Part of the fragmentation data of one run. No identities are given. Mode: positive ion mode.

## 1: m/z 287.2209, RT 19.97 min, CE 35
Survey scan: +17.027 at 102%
m/z	110.9888	174.9926	199.0521	206.8763	217.1184	223.0416	225.0561	231.1690	242.1778	246.9385	259.2537	269.1736	270.0293	277.7703
relative abundance	48	29	41	19	26	59	100	31	62	23	25	49	31	18

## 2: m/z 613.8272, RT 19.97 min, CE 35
m/z	264.8167	353.2307	407.2168	411.2908	415.3342	455.2627	531.8417	548.1340	571.0405	572.5545	581.4083
relative abundance	12	100	35	42	85	29	24	49	33	45	90

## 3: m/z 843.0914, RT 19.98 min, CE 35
m/z	784.8480	805.9739	806.7062	815.5481	825.9026	836.2106
relative abundance	58	100	7	15	22	41

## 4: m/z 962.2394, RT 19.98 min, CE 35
m/z	747.8367
relative abundance	100

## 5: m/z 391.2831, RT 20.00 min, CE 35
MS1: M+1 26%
m/z	120.9917	148.9779	149.9536	167.0147	168.0077	172.1371	260.8542	279.2300	279.9997	315.7397	346.0446	350.8903	356.1569	375.3045
relative abundance	3	100	31	26	17	6	37	30	83	10	12	6	5	13

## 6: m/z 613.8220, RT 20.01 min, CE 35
m/z	291.1866	303.1361	305.1038	306.9896	323.2635	349.0412	381.4605	415.3582	541.6666	549.3976	568.0355	570.6694	575.5248	596.8719
relative abundance	30	39	31	49	48	25	29	75	25	34	45	92	43	100

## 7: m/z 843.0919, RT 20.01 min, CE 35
m/z	302.2493	596.2132	809.0069
relative abundance	37	41	100

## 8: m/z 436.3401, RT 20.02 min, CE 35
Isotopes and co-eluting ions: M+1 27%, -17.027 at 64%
m/z	270.7512	278.8025	390.8092	391.4209	394.7836	396.0056	411.8194	418.3755
relative abundance	2	5	100	28	6	6	4	3

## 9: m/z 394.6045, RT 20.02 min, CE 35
m/z	178.0298	303.2505	335.2228	336.1142	352.9562	353.7876	377.1755	377.8637
relative abundance	50	52	45	52	90	52	100	28

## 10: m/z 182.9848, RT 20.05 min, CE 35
m/z	141.9387	165.0011
relative abundance	100	2

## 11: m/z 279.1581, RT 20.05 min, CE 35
m/z	148.9319	167.0176	196.8997	204.8610	215.0639	221.1015	232.9167	235.0142	251.1989	264.1121
relative abundance	9	17	2	100	2	3	6	2	3	3

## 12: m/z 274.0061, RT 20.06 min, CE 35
m/z	108.8745	171.8174	174.8850	189.1410	203.0385	230.1317	231.1845	232.9721	238.2130	246.1701	255.8818
relative abundance	9	6	11	5	22	10	16	100	13	12	53

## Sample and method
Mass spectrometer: LTQ-FT (Thermo Fisher Scientific)
Run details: blank injection
Study: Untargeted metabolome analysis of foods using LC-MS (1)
